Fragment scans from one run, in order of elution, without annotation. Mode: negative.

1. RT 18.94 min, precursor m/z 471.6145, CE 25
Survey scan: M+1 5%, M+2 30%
masses = np.array([97.0641,113.0224,126.9034,141.0529,159.0640,215.0901,233.1003,255.2303,344.6629,344.7107])
heights = np.array([8,2,5,2,4,5,4,8,3,100])

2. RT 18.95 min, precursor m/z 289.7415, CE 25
masses = np.array([115.9187,162.8371,177.9111,221.8996,263.8102,289.7421])
heights = np.array([2,100,13,4,1,5])

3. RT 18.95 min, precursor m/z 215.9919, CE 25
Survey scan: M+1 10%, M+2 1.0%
masses = np.array([125.8714,144.0071,157.8613,215.9918])
heights = np.array([6,2,6,100])

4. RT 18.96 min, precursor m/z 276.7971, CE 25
masses = np.array([92.9260,126.9031,202.9376,209.0781,276.7971])
heights = np.array([1,40,1,1,100])

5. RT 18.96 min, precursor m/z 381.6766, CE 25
masses = np.array([104.9928,126.9033,163.9926,229.8800,254.7727,265.1454,381.6753])
heights = np.array([3,28,3,3,100,6,6])

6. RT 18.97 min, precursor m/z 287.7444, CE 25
masses = np.array([160.8402,226.9501,287.7443])
heights = np.array([100,7,3])

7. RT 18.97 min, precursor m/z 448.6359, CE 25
masses = np.array([91.0920,126.9031,210.2843,301.5470,359.0654,448.6348])
heights = np.array([7,50,7,10,8,100])

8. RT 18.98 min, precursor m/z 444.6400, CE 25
masses = np.array([85.9024,113.0227,126.9031,293.1404,312.1947])
heights = np.array([8,13,100,9,9])

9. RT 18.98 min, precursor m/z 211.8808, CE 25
masses = np.array([126.9031,129.8654,167.8824,211.8806])
heights = np.array([100,1,1,22])

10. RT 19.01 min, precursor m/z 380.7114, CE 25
masses = np.array([126.9032,253.7760,380.7114])
heights = np.array([100,2,67])

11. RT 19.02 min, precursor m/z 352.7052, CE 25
masses = np.array([102.9472,126.9031,126.9323,146.9368,174.8761,190.9263,218.8658,267.1423,340.3663,352.7050])
heights = np.array([3,73,3,7,3,3,5,3,3,100])

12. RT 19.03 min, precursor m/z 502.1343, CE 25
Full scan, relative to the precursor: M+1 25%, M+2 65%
masses = np.array([220.8504,310.2779,456.1290,474.1531])
heights = np.array([23,3,100,3])

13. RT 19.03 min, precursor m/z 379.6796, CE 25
masses = np.array([110.9339,121.0856,126.9035,150.8045,189.8090,229.9187,252.7756,379.6800])
heights = np.array([1,1,5,1,1,2,100,4])

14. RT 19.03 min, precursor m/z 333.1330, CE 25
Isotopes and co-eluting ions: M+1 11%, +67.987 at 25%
masses = np.array([93.0491,112.9839,126.9034,170.8670,265.1459,265.1790,284.2611,308.3442])
heights = np.array([1,2,5,2,100,2,1,2])

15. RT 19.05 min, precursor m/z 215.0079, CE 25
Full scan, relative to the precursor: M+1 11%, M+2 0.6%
masses = np.array([215.0078,215.0471,215.0569])
heights = np.array([100,1,1])

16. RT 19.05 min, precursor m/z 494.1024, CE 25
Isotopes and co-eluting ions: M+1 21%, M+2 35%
masses = np.array([110.9544,144.8829,204.8369,220.8513,221.9020,222.8481,237.0264,456.1296,458.1263,494.1024])
heights = np.array([4,3,3,9,5,18,3,36,100,61])

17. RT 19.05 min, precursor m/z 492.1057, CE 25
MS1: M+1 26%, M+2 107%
masses = np.array([131.0225,202.8404,220.8515,226.2035,290.9244,456.1294,472.4122,492.1059])
heights = np.array([2,2,21,2,2,100,2,41])

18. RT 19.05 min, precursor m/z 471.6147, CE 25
masses = np.array([97.0639,113.0230,126.9036,159.0638,215.0912,233.1003,255.2310,344.6613,344.7110,344.7595])
heights = np.array([8,2,6,4,3,5,11,3,100,3])

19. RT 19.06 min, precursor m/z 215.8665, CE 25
masses = np.array([125.8714,144.0070,157.8611])
heights = np.array([72,35,100])

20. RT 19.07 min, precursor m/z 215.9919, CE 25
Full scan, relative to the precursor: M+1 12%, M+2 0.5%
masses = np.array([125.8714,144.0071,157.8612,215.9917])
heights = np.array([6,2,5,100])

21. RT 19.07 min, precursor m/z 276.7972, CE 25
masses = np.array([92.9262,126.9031,208.9538,276.7971])
heights = np.array([2,38,1,100])

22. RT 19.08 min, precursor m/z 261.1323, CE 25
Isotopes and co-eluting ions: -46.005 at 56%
masses = np.array([90.9783,125.0952,126.9032,176.8992,187.0957,261.1325])
heights = np.array([3,29,100,3,64,31])

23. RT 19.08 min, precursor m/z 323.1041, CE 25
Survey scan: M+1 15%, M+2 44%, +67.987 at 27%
masses = np.array([126.9027,144.9098,186.9262,265.1131,265.1458,265.1788,288.3479,323.1045])
heights = np.array([3,2,2,3,100,3,2,12])

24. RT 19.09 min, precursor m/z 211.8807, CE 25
masses = np.array([126.9031,129.8655,161.8550,167.8829,211.8807])
heights = np.array([100,1,1,1,24])

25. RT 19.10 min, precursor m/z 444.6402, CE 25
masses = np.array([113.0229,126.9033,142.1319,242.1837,244.1356,332.2969,402.3257,425.6790])
heights = np.array([8,100,6,7,6,6,6,6])

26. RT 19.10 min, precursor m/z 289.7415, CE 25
masses = np.array([100.0179,101.0914,144.0144,162.8371,163.8258,177.9109,221.8999,229.8858,289.7415])
heights = np.array([1,1,2,100,1,10,3,2,4])

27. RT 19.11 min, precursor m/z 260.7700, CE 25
masses = np.array([110.9334,125.0954,126.9031,187.0955,231.2390,260.7701])
heights = np.array([3,14,100,28,3,76])

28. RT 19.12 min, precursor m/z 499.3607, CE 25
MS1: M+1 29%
masses = np.array([97.0637,125.0953,126.9033,187.0959,243.1215,255.2310,261.1327,421.3503,461.1286,499.3636])
heights = np.array([9,100,21,49,49,96,60,7,8,64])

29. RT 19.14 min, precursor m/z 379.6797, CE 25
masses = np.array([79.0740,126.9031,174.9527,229.9179,252.7757,252.8007,379.6785])
heights = np.array([2,7,2,2,100,2,6])

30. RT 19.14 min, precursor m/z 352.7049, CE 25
masses = np.array([101.0859,126.9032,146.9370,218.8655,230.2848,352.7048])
heights = np.array([3,81,7,5,5,100])

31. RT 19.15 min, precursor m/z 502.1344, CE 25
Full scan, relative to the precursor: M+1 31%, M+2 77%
masses = np.array([110.9279,168.0368,192.1803,220.8519,232.1371,385.8029,456.1296])
heights = np.array([4,3,3,23,3,3,100])

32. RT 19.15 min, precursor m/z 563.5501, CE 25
masses = np.array([80.4291,166.7911,380.4713,436.6462,563.5430])
heights = np.array([3,3,4,100,4])

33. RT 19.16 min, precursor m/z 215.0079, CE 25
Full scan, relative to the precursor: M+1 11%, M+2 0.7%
masses = np.array([214.9595,214.9688,215.0078,215.0468,215.0574,215.1269])
heights = np.array([1,1,100,1,1,1])

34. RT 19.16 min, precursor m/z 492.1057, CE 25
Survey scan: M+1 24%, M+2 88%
masses = np.array([220.8516,228.8539,354.9079,432.3018,456.1295,492.1061])
heights = np.array([23,5,3,2,100,46])

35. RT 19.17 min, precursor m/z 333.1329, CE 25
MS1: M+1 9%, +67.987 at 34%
masses = np.array([89.9614,112.9839,116.1301,126.9034,215.1081,265.1123,265.1459,265.1790])
heights = np.array([2,2,2,5,2,2,100,2])

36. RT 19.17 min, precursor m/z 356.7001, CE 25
masses = np.array([92.9269,110.9375,117.9265,126.9032,222.8483,310.9044,315.0422,317.2550,356.7001])
heights = np.array([7,7,6,74,10,21,5,6,100])

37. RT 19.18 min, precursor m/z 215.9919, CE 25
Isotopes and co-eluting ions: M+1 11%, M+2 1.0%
masses = np.array([125.8714,144.0070,157.8612,215.9917])
heights = np.array([6,2,6,100])

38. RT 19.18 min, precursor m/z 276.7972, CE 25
masses = np.array([92.9262,126.9031,231.1119,276.7972])
heights = np.array([1,38,1,100])

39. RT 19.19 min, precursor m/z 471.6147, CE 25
masses = np.array([97.0641,113.0228,126.9030,159.0645,215.0910,233.1005,255.2306,343.1996,344.6627,344.7108])
heights = np.array([8,3,4,5,4,5,10,2,3,100])

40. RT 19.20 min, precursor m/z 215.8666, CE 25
masses = np.array([125.8714,144.0074,157.8612])
heights = np.array([82,31,100])

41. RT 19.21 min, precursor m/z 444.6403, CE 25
masses = np.array([89.1067,113.0228,126.9031,160.8398,435.7163])
heights = np.array([4,10,100,7,5])

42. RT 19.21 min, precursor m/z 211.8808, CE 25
masses = np.array([126.9031,211.8804])
heights = np.array([100,23])

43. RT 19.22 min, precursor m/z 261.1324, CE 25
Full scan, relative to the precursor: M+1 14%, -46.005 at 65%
masses = np.array([88.9332,125.0953,126.9032,186.8856,187.0956,261.1322])
heights = np.array([3,30,100,3,73,35])

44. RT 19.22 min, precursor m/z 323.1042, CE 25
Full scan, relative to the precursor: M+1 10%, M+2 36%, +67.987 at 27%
masses = np.array([102.0101,102.9552,126.9032,186.8594,265.1128,265.1222,265.1460,265.1788,305.2122,323.1047])
heights = np.array([2,2,2,3,3,2,100,3,3,9])

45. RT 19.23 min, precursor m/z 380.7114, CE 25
masses = np.array([77.0198,79.0100,83.0437,110.9367,126.9031,144.8912,201.1217,380.7118])
heights = np.array([1,1,1,2,100,2,1,54])

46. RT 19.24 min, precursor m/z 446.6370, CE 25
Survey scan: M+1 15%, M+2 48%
masses = np.array([110.9300,126.9031])
heights = np.array([8,100])

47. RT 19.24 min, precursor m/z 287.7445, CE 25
masses = np.array([104.0909,124.1071,160.8402,287.7441])
heights = np.array([1,1,100,3])

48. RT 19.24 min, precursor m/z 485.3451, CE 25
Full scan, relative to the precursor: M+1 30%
masses = np.array([88.9978,111.0797,173.0801,229.1060,247.1168,255.2315,276.7970,306.8275,431.0993,485.3464])
heights = np.array([14,82,42,54,47,100,16,15,18,33])

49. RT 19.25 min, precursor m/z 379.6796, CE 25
masses = np.array([126.9033,228.8036,236.2528,252.7511,252.7756,379.6773])
heights = np.array([8,2,2,1,100,5])

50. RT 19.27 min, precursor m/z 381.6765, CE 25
masses = np.array([119.9443,126.9031,194.8907,254.7729,381.6732])
heights = np.array([3,25,3,100,5])

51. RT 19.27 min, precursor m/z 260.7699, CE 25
masses = np.array([125.0952,126.9030,187.0957,241.8470,260.7697])
heights = np.array([15,100,31,3,86])

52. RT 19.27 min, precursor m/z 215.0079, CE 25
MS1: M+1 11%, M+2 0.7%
masses = np.array([214.9593,214.9690,215.0078,215.0465,215.0571])
heights = np.array([1,1,100,1,1])

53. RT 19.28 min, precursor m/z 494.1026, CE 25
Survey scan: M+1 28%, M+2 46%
masses = np.array([102.9547,126.9038,187.9407,220.8512,221.9009,222.8477,448.2329,456.1303,458.1269,494.1015])
heights = np.array([5,5,4,11,8,20,4,52,100,64])

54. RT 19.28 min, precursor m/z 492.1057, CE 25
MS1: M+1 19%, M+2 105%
masses = np.array([110.9397,199.1140,217.8672,220.8513,233.2964,454.1303,456.1295,492.1061])
heights = np.array([3,2,3,22,2,3,100,42])

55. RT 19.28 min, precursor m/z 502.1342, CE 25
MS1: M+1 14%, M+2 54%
masses = np.array([220.8513,228.8565,390.7221,456.1291])
heights = np.array([26,9,3,100])

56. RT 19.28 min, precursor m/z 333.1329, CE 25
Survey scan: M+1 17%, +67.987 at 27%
masses = np.array([98.0087,112.9842,123.8293,126.9035,251.0370,265.1123,265.1459,265.1790])
heights = np.array([1,2,2,4,1,3,100,4])

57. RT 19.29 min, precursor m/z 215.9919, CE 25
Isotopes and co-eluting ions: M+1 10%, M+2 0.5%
masses = np.array([125.8714,144.0072,157.8612,215.9915])
heights = np.array([6,2,5,100])

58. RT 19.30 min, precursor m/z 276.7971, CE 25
masses = np.array([92.9260,121.0266,126.9031,276.7971])
heights = np.array([2,1,39,100])

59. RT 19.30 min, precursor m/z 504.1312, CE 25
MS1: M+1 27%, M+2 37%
masses = np.array([187.9389,222.8490,231.9292,299.9183,367.9027,435.4179,458.1259])
heights = np.array([4,19,11,6,4,3,100])

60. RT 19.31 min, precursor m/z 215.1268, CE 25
masses = np.array([214.9690,215.0078,215.0467,215.0572])
heights = np.array([1,100,1,1])

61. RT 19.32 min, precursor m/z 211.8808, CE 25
masses = np.array([126.9031,161.8555,167.8825,211.8807])
heights = np.array([100,1,1,21])

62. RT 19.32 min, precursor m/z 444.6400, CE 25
masses = np.array([110.9347,113.0227,126.9031])
heights = np.array([4,6,100])

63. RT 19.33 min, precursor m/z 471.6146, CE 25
masses = np.array([97.0643,113.0225,126.9033,159.0649,168.0503,215.0890,233.1015,255.2308,344.6623,344.7109])
heights = np.array([12,5,3,6,2,4,6,12,4,100])

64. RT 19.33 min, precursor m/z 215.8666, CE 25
masses = np.array([125.8714,144.0072,157.8611])
heights = np.array([87,31,100])

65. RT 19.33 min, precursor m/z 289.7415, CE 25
masses = np.array([110.9416,162.8372,168.0513,177.9113,221.9012,289.7425])
heights = np.array([2,100,2,13,7,4])

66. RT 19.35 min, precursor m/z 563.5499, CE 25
masses = np.array([87.6549,98.2695,106.1733,112.2148,126.5226,227.2872,227.3096,301.5482,436.6458,563.5538])
heights = np.array([3,4,3,3,3,3,7,8,100,3])

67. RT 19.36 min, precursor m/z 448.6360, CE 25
masses = np.array([77.9226,78.6732,83.6448,87.6532,126.9033,289.8299,448.6360])
heights = np.array([5,5,5,5,44,5,100])

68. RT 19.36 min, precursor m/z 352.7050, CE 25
masses = np.array([86.9084,119.8425,126.9031,144.8934,146.9371,218.8664,254.8551,262.8558,352.7050])
heights = np.array([3,4,70,3,9,7,3,4,100])

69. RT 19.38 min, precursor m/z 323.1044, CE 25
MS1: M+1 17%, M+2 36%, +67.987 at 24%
masses = np.array([86.9213,102.9549,110.9360,118.0726,126.9032,227.7657,265.1459,265.1790,323.1053])
heights = np.array([2,3,2,2,3,5,100,2,8])

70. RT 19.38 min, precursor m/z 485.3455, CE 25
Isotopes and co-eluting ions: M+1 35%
masses = np.array([83.0484,111.0799,111.0872,173.0796,202.9269,229.1055,247.1162,255.2308,290.8523,485.3442])
heights = np.array([15,72,13,42,12,41,42,100,12,40])

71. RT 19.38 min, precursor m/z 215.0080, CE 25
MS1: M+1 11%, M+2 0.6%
masses = np.array([214.9585,215.0078,215.1265])
heights = np.array([1,100,1])

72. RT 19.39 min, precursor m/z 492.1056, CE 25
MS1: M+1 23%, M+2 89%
masses = np.array([114.0305,118.8742,220.8508,456.1290,492.1055])
heights = np.array([2,2,22,100,42])

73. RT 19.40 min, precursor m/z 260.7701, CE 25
masses = np.array([97.0699,111.1518,125.0954,126.9032,148.9829,187.0959,231.2360,260.7699])
heights = np.array([3,3,9,100,3,30,4,79])

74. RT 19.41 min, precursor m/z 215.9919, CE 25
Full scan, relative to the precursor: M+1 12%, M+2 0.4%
masses = np.array([125.8713,144.0071,157.8611,215.9917])
heights = np.array([6,2,5,100])

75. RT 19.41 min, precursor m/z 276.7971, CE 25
masses = np.array([92.9260,126.9031,276.7971])
heights = np.array([2,35,100])

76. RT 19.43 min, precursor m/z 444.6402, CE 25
masses = np.array([94.9457,113.0226,126.9032,140.1831,144.8957])
heights = np.array([2,3,100,2,3])

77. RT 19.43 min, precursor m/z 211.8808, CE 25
masses = np.array([126.9031,129.8654,167.8826,211.8807])
heights = np.array([100,1,2,23])

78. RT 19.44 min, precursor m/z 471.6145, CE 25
masses = np.array([97.0640,126.9032,141.0540,159.0644,215.0908,233.1013,255.2308,344.6624,344.7107,344.7468])
heights = np.array([13,6,3,7,5,6,12,4,100,2])

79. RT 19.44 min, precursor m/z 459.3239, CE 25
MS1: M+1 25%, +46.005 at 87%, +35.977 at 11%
masses = np.array([222.8487,233.9595,264.9106,265.1454,323.1029,381.2122,459.3237])
heights = np.array([5,2,2,7,4,2,100])

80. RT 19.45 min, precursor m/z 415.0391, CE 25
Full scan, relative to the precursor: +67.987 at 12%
masses = np.array([126.9032,144.8786,265.1465,415.0403])
heights = np.array([100,6,50,20])

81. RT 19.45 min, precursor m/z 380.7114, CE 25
masses = np.array([92.9262,110.9246,126.9032,184.8629,186.8582,227.2592,229.7718,311.1481,377.2062,380.7113])
heights = np.array([1,2,100,1,2,2,1,2,1,68])

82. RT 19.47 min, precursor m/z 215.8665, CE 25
masses = np.array([125.8714,144.0071,157.8611])
heights = np.array([81,31,100])

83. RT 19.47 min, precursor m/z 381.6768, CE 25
masses = np.array([119.9444,126.9030,144.8925,254.7728,265.1467,315.9554,323.1031])
heights = np.array([6,41,5,100,6,4,5])

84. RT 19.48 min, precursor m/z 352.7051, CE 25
masses = np.array([126.9031,146.9369,190.9252,218.8667,267.1441,352.7049])
heights = np.array([76,7,3,4,2,100])

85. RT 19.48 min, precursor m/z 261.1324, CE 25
masses = np.array([85.0688,125.0953,126.9032,144.8941,176.0771,187.0956,195.1062,215.0051,229.1184,261.1327])
heights = np.array([2,24,100,2,2,54,2,3,4,29])

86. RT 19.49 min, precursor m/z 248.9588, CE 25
masses = np.array([99.9241,112.9838,115.9189,116.9267,126.9030,158.9372,168.0468,181.0504,204.9315,210.9489])
heights = np.array([9,100,3,3,5,6,3,3,3,4])

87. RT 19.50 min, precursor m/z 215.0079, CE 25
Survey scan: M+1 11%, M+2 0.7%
masses = np.array([214.9595,215.0078,215.0467,215.0570])
heights = np.array([1,100,1,1])

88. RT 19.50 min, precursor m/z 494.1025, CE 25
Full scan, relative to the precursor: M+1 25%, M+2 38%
masses = np.array([102.9548,220.8510,221.9017,222.8480,231.9281,357.8783,456.1281,458.1255,484.7659,494.1026])
heights = np.array([5,9,9,25,4,5,39,100,4,65])

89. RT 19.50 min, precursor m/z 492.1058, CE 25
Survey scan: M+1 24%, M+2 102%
masses = np.array([88.9295,100.8999,220.8512,227.7741,456.1294,492.1057])
heights = np.array([3,2,20,4,100,47])

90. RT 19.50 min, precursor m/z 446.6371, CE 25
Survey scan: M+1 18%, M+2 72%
masses = np.array([91.3648,105.4915,126.9031,227.3222,228.3875,301.5572,437.9871,446.6366])
heights = np.array([3,3,50,8,3,3,3,100])

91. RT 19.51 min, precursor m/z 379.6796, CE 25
masses = np.array([110.9325,126.9032,164.8515,168.0406,252.7758,379.6781])
heights = np.array([2,5,2,2,100,4])

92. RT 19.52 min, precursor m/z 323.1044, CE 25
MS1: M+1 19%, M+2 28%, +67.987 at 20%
masses = np.array([102.9553,126.9033,265.1460,277.9923,323.1046])
heights = np.array([2,3,100,2,12])

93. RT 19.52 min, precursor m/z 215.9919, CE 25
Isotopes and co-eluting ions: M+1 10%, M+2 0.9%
masses = np.array([125.8713,144.0069,157.8611,215.9919])
heights = np.array([6,2,6,100])

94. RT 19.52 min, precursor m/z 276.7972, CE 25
masses = np.array([92.9259,126.9031,209.0786,276.7971])
heights = np.array([1,39,1,100])

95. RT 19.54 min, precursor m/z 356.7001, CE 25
masses = np.array([89.9091,126.9030,222.8467,231.2351,280.8702,310.9020,356.6999])
heights = np.array([3,78,5,5,4,15,100])

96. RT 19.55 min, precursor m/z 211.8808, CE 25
masses = np.array([126.9031,211.8807])
heights = np.array([100,22])

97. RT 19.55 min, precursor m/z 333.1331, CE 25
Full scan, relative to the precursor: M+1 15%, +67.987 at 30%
masses = np.array([81.9744,96.9580,110.9294,114.0800,126.9031,265.1129,265.1461,265.1796])
heights = np.array([2,2,2,1,2,2,100,2])

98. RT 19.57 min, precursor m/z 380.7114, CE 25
masses = np.array([84.2397,87.6451,126.9032,171.7281,172.7150,227.3433,301.5520,380.7119])
heights = np.array([2,2,100,2,2,7,4,53])

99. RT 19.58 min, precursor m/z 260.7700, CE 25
masses = np.array([125.0954,126.9031,159.8101,187.0955,240.1002,260.7698])
heights = np.array([12,100,3,27,3,82])

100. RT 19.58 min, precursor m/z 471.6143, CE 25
masses = np.array([97.0642,113.0228,126.9039,159.0651,215.0910,233.1009,255.2302,344.6619,344.7107,439.8854])
heights = np.array([19,5,5,9,6,9,15,4,100,3])

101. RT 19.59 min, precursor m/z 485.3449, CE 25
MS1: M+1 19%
masses = np.array([83.0483,111.0797,173.0798,229.1062,247.1161,255.2311,485.3482])
heights = np.array([17,100,45,48,62,97,57])

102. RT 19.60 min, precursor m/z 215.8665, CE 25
masses = np.array([125.8713,144.0071,157.8612])
heights = np.array([81,35,100])

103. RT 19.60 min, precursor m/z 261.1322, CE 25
masses = np.array([125.0952,126.9032,144.8900,148.8974,186.8861,187.0955,261.1321])
heights = np.array([27,100,4,3,4,77,37])

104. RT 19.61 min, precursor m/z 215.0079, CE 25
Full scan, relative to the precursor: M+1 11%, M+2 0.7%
masses = np.array([215.0078,215.0464,215.0569,215.1263])
heights = np.array([100,1,1,1])

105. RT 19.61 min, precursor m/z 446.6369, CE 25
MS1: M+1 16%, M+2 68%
masses = np.array([103.3400,117.7345,126.9031,177.8490,192.8288,227.3940,301.5569,446.6366])
heights = np.array([3,3,48,2,2,9,4,100])

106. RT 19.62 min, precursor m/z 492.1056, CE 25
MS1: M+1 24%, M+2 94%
masses = np.array([110.9257,122.0883,186.2048,220.8518,227.7559,238.9834,263.8238,456.1292,492.1053])
heights = np.array([2,2,3,18,4,3,2,100,42])

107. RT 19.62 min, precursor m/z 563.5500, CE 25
masses = np.array([80.9013,112.0722,230.7655,233.9663,420.3331,486.0375])
heights = np.array([55,80,100,75,74,77])

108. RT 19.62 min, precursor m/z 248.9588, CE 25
masses = np.array([90.9437,99.9240,112.9838,115.9186,120.0723,126.9033,158.9365,180.9121,181.0489,210.9493])
heights = np.array([3,5,100,5,3,7,4,3,4,3])

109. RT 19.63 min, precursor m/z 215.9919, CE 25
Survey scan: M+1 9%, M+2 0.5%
masses = np.array([125.8713,144.0072,157.8611,215.9913])
heights = np.array([6,2,5,100])

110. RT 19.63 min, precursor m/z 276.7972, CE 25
masses = np.array([92.9260,126.9031,202.9366,204.9388,209.0775,276.7971])
heights = np.array([2,39,1,1,1,100])

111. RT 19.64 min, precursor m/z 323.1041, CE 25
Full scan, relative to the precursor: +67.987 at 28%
masses = np.array([186.8584,186.9268,265.1460,265.1721,265.1785,291.2968,323.1036])
heights = np.array([3,3,100,2,3,2,9])

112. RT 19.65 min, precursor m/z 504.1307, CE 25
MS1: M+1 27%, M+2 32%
masses = np.array([187.9389,222.8480,231.9294,299.9145,326.1628,367.9048,458.1249])
heights = np.array([6,17,20,7,5,6,100])

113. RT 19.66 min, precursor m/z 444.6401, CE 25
masses = np.array([95.8942,110.9260,113.0225,126.9032,140.9529,160.8403,352.6757])
heights = np.array([2,2,4,100,3,3,2])

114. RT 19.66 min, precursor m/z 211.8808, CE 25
masses = np.array([126.9031,167.8824,211.8806])
heights = np.array([100,1,21])

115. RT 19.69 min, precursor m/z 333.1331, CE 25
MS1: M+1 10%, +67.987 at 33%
masses = np.array([112.9837,126.9032,228.8480,265.1128,265.1458,265.1785])
heights = np.array([3,2,2,3,100,3])

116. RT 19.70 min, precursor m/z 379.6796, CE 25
masses = np.array([126.9029,174.9542,252.7755,252.8051])
heights = np.array([8,4,100,5])

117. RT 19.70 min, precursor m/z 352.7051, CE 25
masses = np.array([126.9031,146.9366,190.9266,218.0972,218.8667,280.7300,352.7051])
heights = np.array([70,6,2,2,2,2,100])

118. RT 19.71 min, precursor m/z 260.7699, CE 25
masses = np.array([78.9254,106.8732,110.9333,125.0954,126.9031,146.0686,187.0958,222.8370,260.7699])
heights = np.array([2,3,3,10,100,3,29,3,80])

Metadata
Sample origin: Mus musculus
Mass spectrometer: Thermo Q Exactive Plus Orbitrap
Preparation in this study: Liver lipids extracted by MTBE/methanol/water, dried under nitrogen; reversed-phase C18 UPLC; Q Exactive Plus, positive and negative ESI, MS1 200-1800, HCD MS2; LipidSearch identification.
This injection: material: liver; treatment: high-fat diet; genotype: LBP overexpression knock-in (LBP KI/KI); method: negative mode, reversed phase C18; time: 16 weeks
Dataset: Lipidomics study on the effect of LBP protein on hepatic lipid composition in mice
